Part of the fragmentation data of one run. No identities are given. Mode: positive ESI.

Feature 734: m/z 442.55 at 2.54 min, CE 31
276.12; 100 | 259.13; 40 | 427.18; 25 | 156.15; 24 | 165.11; 17 | 277.17; 11 | 432.29; 10 | 412.25; 8 | 425.34; 8 | 260.16; 8 | 424.30; 6 | 433.43; 5 | 242.25; 5 | 368.12; 5 | 423.33; 5 | 395.54; 4 | 413.17; 4 | 435.22; 3 | 278.06; 3 | 403.59; 3 | 421.98; 3 | 371.67; 2

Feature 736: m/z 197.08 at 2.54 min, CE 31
179.04; 100 | 178.29; 12 | 151.13; 8 | 169.19; 7 | 124.11; 4 | 164.00; 4

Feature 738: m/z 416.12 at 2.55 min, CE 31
399.05; 100 | 343.10; 5

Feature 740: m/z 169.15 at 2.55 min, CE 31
151.13; 100 | 152.21; 4 | 150.26; 4

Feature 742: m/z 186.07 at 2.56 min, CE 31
110.08; 100 | 167.07; 35 | 169.09; 13 | 168.09; 13 | 111.11; 11 | 170.12; 4 | 157.04; 4 | 140.18; 2 | 139.09; 2 | 85.11; 2

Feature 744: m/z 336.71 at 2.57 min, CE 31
319.16; 100 | 295.15; 83 | 290.19; 57 | 291.20; 56 | 318.12; 39 | 320.13; 30 | 309.28; 27 | 278.23; 23 | 307.19; 21 | 304.17; 21 | 292.31; 20 | 263.29; 19 | 280.16; 19 | 310.22; 18 | 308.23; 18 | 293.27; 17 | 305.28; 16 | 277.55; 15 | 328.89; 15 | 294.17; 13 | 141.10; 11 | 327.39; 11

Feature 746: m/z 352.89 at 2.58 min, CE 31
311.10; 100 | 214.12; 53 | 215.08; 46 | 216.07; 45 | 294.24; 41 | 335.28; 33 | 334.31; 22 | 308.25; 18 | 202.09; 17 | 123.16; 16 | 312.31; 15 | 233.99; 15 | 325.19; 14 | 231.97; 12 | 122.25; 11 | 324.29; 11 | 333.18; 11 | 295.08; 9 | 204.08; 9 | 336.24; 8 | 213.17; 8 | 162.12; 8

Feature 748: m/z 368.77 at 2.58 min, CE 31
339.15; 100 | 185.10; 100 | 341.21; 93 | 324.27; 77 | 298.17; 73 | 351.09; 64 | 338.38; 62 | 361.30; 58 | 340.14; 58 | 360.50; 56 | 322.27; 48 | 327.08; 48 | 350.00; 42 | 325.22; 35 | 281.33; 32 | 355.34; 31 | 352.05; 30 | 231.10; 29 | 359.38; 29 | 346.94; 28 | 354.34; 27 | 227.03; 27

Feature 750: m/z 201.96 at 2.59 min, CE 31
143.21; 100 | 159.07; 72 | 184.12; 64 | 185.05; 39 | 183.07; 39 | 160.15; 18 | 156.12; 15 | 142.26; 15 | 155.01; 14 | 129.07; 12 | 157.05; 8 | 173.20; 8 | 127.14; 7 | 170.15; 7 | 174.24; 7 | 172.25; 6 | 166.16; 5 | 145.00; 5 | 193.67; 5 | 169.07; 5 | 111.13; 4 | 141.18; 4

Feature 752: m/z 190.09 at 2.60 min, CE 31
171.99; 100 | 190.06; 21 | 172.96; 9 | 144.11; 7

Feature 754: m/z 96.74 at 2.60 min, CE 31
69.08; 100 | 79.05; 58 | 55.20; 20 | 53.28; 5 | 81.99; 4 | 70.04; 4

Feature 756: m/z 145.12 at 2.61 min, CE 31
85.12; 100 | 127.05; 52 | 86.18; 7 | 103.19; 4 | 99.15; 3

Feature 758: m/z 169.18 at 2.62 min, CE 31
151.14; 100 | 150.20; 17 | 152.22; 3

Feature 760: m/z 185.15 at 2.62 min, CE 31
110.10; 100 | 167.09; 33 | 109.08; 7 | 166.13; 6 | 157.04; 3 | 168.07; 3 | 139.06; 3

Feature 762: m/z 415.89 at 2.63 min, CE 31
398.32; 100 | 399.19; 72 | 397.18; 25 | 356.02; 25 | 357.02; 19 | 406.98; 19 | 331.42; 14 | 326.73; 14 | 372.15; 10 | 387.12; 9 | 330.23; 9 | 383.88; 9 | 359.13; 9 | 369.23; 9 | 341.93; 8 | 343.20; 8 | 370.21; 8 | 373.35; 8 | 276.20; 7 | 250.01; 7 | 400.21; 7 | 354.36; 7

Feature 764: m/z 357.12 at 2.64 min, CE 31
340.10; 100

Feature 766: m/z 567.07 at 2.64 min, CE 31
511.57; 100 | 515.86; 24 | 558.10; 10 | 205.01; 8 | 177.15; 7 | 333.22; 5 | 548.95; 3 | 553.05; 2 | 206.19; 2

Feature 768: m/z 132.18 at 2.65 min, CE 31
86.14; 100

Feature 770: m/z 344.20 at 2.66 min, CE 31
327.18; 100

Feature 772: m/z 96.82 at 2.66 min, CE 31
79.21; 100 | 69.18; 97 | 55.23; 26 | 97.06; 11 | 78.04; 8

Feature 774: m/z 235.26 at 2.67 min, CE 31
86.13; 100 | 87.20; 5

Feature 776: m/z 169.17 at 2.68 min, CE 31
151.10; 100 | 150.17; 38 | 152.14; 3

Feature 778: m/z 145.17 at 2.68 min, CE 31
85.13; 100 | 127.03; 54 | 86.19; 6 | 103.06; 5 | 99.10; 3

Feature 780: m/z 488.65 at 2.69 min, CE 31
276.13; 100 | 479.89; 44 | 259.09; 36 | 165.16; 16 | 277.21; 14 | 242.11; 12 | 477.99; 8 | 260.08; 8 | 449.17; 7 | 441.51; 5 | 440.73; 5 | 350.16; 5 | 156.16; 4 | 470.47; 4 | 475.12; 4 | 479.20; 4 | 447.34; 4 | 469.46; 3 | 423.77; 3 | 471.29; 3 | 432.43; 3 | 384.38; 3

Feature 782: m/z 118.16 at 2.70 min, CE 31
72.09; 100

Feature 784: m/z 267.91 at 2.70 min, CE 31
249.12; 100 | 251.07; 99 | 211.22; 93 | 250.21; 86 | 182.26; 55 | 238.03; 49 | 239.15; 38 | 240.05; 38 | 222.08; 30 | 124.18; 27 | 252.09; 26 | 221.10; 24 | 224.12; 24 | 259.00; 23 | 223.07; 22 | 126.20; 19 | 212.23; 19 | 208.14; 18 | 225.16; 18 | 210.53; 18 | 209.23; 18 | 237.18; 17

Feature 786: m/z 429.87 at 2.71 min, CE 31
407.90; 100 | 345.28; 65 | 399.11; 35 | 358.33; 27 | 286.92; 25 | 343.88; 18 | 418.30; 14 | 393.78; 12 | 346.35; 9 | 237.32; 9 | 400.02; 9 | 349.85; 8 | 394.45; 7 | 228.38; 5 | 386.16; 5 | 335.27; 4 | 390.44; 4 | 349.11; 4 | 301.24; 3 | 416.38; 3 | 287.97; 3

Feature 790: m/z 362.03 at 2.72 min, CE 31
344.21; 100

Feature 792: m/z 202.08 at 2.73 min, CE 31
156.07; 100 | 155.08; 27 | 184.99; 10 | 157.14; 6 | 154.10; 5 | 184.00; 3

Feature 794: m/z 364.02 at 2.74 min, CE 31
346.09; 100 | 345.17; 51

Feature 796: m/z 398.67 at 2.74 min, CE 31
341.34; 100 | 352.15; 91 | 381.52; 73 | 323.90; 55 | 380.19; 52 | 325.98; 42 | 353.33; 40 | 311.85; 39 | 354.13; 37 | 200.02; 36 | 366.30; 32 | 272.13; 30 | 245.97; 28 | 340.25; 27 | 399.03; 27 | 308.23; 27 | 302.32; 26 | 370.47; 24 | 313.06; 24 | 379.40; 23 | 385.48; 23 | 201.21; 20

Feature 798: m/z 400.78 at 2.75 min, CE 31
200.04; 100 | 201.05; 50 | 202.03; 48 | 154.03; 11 | 383.23; 8 | 286.09; 6 | 341.44; 6 | 382.17; 5 | 156.14; 5 | 331.31; 5 | 268.19; 4 | 381.26; 3 | 356.22; 3 | 373.14; 2 | 298.51; 2 | 343.46; 2 | 196.20; 2 | 155.15; 2

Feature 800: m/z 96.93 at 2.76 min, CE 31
69.13; 100 | 55.27; 34

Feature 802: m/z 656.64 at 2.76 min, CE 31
644.81; 100 | 595.54; 16 | 643.23; 10 | 623.26; 8 | 627.71; 5 | 647.71; 5 | 591.24; 5 | 636.55; 5 | 563.21; 4 | 630.23; 4 | 638.71; 4 | 245.09; 4 | 546.19; 3 | 646.96; 3 | 569.50; 2 | 416.15; 2 | 528.11; 2

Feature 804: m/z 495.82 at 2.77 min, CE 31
276.11; 100 | 486.81; 53 | 259.08; 41 | 277.14; 16 | 482.30; 14 | 165.16; 12 | 242.14; 10 | 449.28; 9 | 461.42; 6 | 477.70; 6 | 260.02; 6 | 156.26; 5 | 454.59; 5 | 440.79; 4 | 484.45; 4 | 243.20; 3 | 450.15; 2 | 487.96; 2 | 315.29; 2 | 451.25; 2 | 478.59; 2

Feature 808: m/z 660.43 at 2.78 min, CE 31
568.83; 100 | 276.12; 27 | 648.75; 22 | 562.66; 10 | 259.13; 8 | 614.48; 5 | 277.10; 4 | 605.42; 3 | 606.32; 3 | 642.71; 3 | 649.84; 2 | 563.31; 2 | 550.51; 2 | 599.09; 2 | 645.76; 2

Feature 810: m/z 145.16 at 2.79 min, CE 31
85.10; 100 | 127.05; 51 | 86.09; 6 | 103.08; 5 | 99.08; 3

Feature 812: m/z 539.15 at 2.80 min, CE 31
377.22; 100

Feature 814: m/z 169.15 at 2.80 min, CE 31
151.13; 100 | 150.14; 49

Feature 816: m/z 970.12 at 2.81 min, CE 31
943.73; 100 | 929.92; 85 | 926.04; 49 | 940.54; 38 | 957.48; 32 | 944.55; 31 | 916.87; 23 | 936.63; 22 | 897.20; 21 | 937.65; 21 | 920.76; 20 | 938.80; 18 | 954.15; 17 | 959.74; 17 | 929.26; 17 | 919.70; 16 | 956.19; 15 | 947.10; 13 | 935.05; 13 | 840.80; 13 | 958.68; 11 | 922.65; 10

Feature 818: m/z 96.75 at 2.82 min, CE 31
69.14; 100 | 55.24; 58 | 79.07; 52 | 67.24; 39

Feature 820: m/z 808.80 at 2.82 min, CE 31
786.80; 100 | 783.88; 57 | 789.30; 33 | 796.82; 26 | 795.41; 23 | 775.19; 22 | 708.45; 20 | 781.22; 19 | 767.63; 17 | 776.54; 17 | 779.65; 14 | 770.17; 14 | 797.95; 13 | 794.67; 13 | 799.65; 12 | 778.92; 11 | 762.80; 11 | 770.91; 10 | 790.44; 10 | 785.03; 10 | 773.01; 9 | 677.22; 9

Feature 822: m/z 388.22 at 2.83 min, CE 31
371.18; 100

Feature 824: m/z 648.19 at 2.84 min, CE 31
556.38; 100 | 276.09; 26 | 636.31; 17 | 622.89; 11 | 259.13; 10 | 599.07; 7 | 531.17; 4 | 277.16; 4 | 599.82; 3 | 593.23; 3 | 623.81; 3 | 531.89; 3 | 605.40; 3 | 637.00; 3 | 242.16; 2 | 550.63; 2

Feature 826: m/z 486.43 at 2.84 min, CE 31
276.15; 100 | 259.07; 48 | 165.20; 18 | 467.58; 17 | 277.23; 16 | 242.12; 11 | 477.68; 10 | 418.93; 8 | 260.12; 8 | 440.45; 8 | 450.08; 7 | 432.47; 6 | 441.06; 6 | 445.42; 5 | 417.47; 5 | 305.32; 4 | 463.07; 4 | 415.93; 3 | 438.24; 3 | 166.30; 3 | 469.22; 3 | 419.91; 2

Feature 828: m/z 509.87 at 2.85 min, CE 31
454.48; 100 | 458.86; 90 | 205.02; 28 | 177.20; 24 | 333.15; 13 | 501.18; 11 | 493.22; 6 | 449.54; 5 | 495.57; 4 | 332.47; 4 | 334.16; 4 | 496.70; 3 | 206.08; 3 | 178.11; 3 | 456.46; 2 | 448.91; 2

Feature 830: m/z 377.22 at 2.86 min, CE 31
243.08; 100 | 359.22; 14 | 244.11; 12 | 360.16; 3

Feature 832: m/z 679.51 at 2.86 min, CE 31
605.74; 100 | 568.68; 33 | 599.75; 24 | 667.66; 20 | 605.06; 14 | 549.98; 13 | 611.22; 12 | 633.49; 9 | 333.14; 6 | 205.05; 5 | 562.60; 5 | 651.20; 4 | 611.95; 4 | 607.36; 4 | 663.46; 4 | 437.55; 4 | 661.43; 3 | 668.52; 3 | 647.39; 3 | 662.08; 2 | 664.37; 2

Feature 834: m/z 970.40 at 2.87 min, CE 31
943.88; 100 | 929.60; 52 | 940.27; 44 | 926.04; 37 | 936.75; 28 | 959.24; 24 | 947.78; 21 | 957.95; 19 | 926.86; 18 | 944.82; 16 | 953.96; 16 | 957.31; 15 | 917.55; 14 | 946.84; 13 | 938.12; 12 | 941.19; 11 | 893.46; 11 | 918.36; 11 | 833.53; 11 | 937.41; 10 | 708.68; 9 | 923.78; 9

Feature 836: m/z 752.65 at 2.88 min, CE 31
739.41; 100 | 740.64; 73 | 737.07; 57 | 733.59; 48 | 741.94; 45 | 721.40; 39 | 377.29; 36 | 679.39; 33 | 729.92; 32 | 596.15; 32 | 723.16; 32 | 727.00; 30 | 693.80; 29 | 699.97; 28 | 523.35; 27 | 712.16; 25 | 657.03; 25 | 603.57; 25 | 734.66; 25 | 708.53; 24 | 704.53; 24 | 706.18; 22

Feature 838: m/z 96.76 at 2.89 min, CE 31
69.07; 100 | 79.22; 48 | 55.18; 24 | 80.14; 20 | 67.01; 5

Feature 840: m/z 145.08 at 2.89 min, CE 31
85.12; 100 | 127.08; 52 | 86.11; 7 | 103.15; 5 | 99.10; 4

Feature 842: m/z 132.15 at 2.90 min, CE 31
86.10; 100

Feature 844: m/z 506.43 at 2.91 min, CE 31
455.28; 100 | 450.98; 86 | 177.17; 33 | 205.03; 30 | 333.04; 16 | 497.59; 12 | 488.27; 7 | 495.29; 7 | 449.36; 5 | 492.09; 5 | 488.99; 5 | 206.04; 4 | 452.62; 4 | 463.25; 3 | 454.16; 3 | 456.93; 3 | 350.31; 2 | 178.20; 2

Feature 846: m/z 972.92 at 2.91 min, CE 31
946.66; 100 | 932.37; 67 | 943.32; 59 | 929.00; 43 | 960.28; 34 | 919.67; 32 | 949.99; 29 | 947.65; 26 | 956.85; 22 | 944.29; 20 | 939.37; 20 | 930.10; 18 | 940.17; 16 | 906.61; 15 | 915.92; 14 | 962.37; 14 | 933.05; 13 | 941.16; 13 | 925.50; 13 | 900.35; 12 | 896.32; 12 | 923.27; 12

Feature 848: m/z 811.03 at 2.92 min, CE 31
789.11; 100 | 786.40; 60 | 800.43; 42 | 799.46; 36 | 777.23; 35 | 784.47; 32 | 798.35; 23 | 766.83; 23 | 791.85; 22 | 790.01; 20 | 773.11; 18 | 783.54; 18 | 781.53; 16 | 797.44; 15 | 778.89; 15 | 777.95; 14 | 795.93; 14 | 681.01; 14 | 708.58; 14 | 794.75; 13 | 801.65; 13 | 776.45; 13

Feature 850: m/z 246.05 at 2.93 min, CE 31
200.02; 100 | 199.26; 9 | 228.94; 7 | 200.99; 3

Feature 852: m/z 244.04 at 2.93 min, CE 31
198.05; 100 | 226.97; 7 | 199.04; 3

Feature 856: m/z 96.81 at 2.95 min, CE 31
69.16; 100 | 55.15; 80 | 80.30; 19 | 97.06; 15 | 56.14; 12 | 79.05; 10

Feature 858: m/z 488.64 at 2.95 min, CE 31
243.98; 100 | 245.99; 70 | 245.12; 34 | 198.08; 19 | 200.09; 14 | 470.24; 14 | 428.39; 7 | 471.33; 7 | 304.29; 7 | 316.33; 6 | 452.30; 6 | 469.20; 6 | 467.27; 4 | 199.20; 4 | 427.51; 3 | 442.43; 3 | 455.30; 3 | 480.45; 3 | 368.15; 3 | 479.60; 3 | 429.38; 3 | 465.81; 2

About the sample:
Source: Rattus norvegicus
Acquired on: Thermo Q Exactive Orbitrap
Study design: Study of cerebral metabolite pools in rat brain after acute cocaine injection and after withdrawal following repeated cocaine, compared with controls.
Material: brain tissue
Method: positive mode, reversed phase C18-PFP
Sample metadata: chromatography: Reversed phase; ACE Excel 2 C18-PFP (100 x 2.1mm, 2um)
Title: Cocaine administration and withdrawal
Repository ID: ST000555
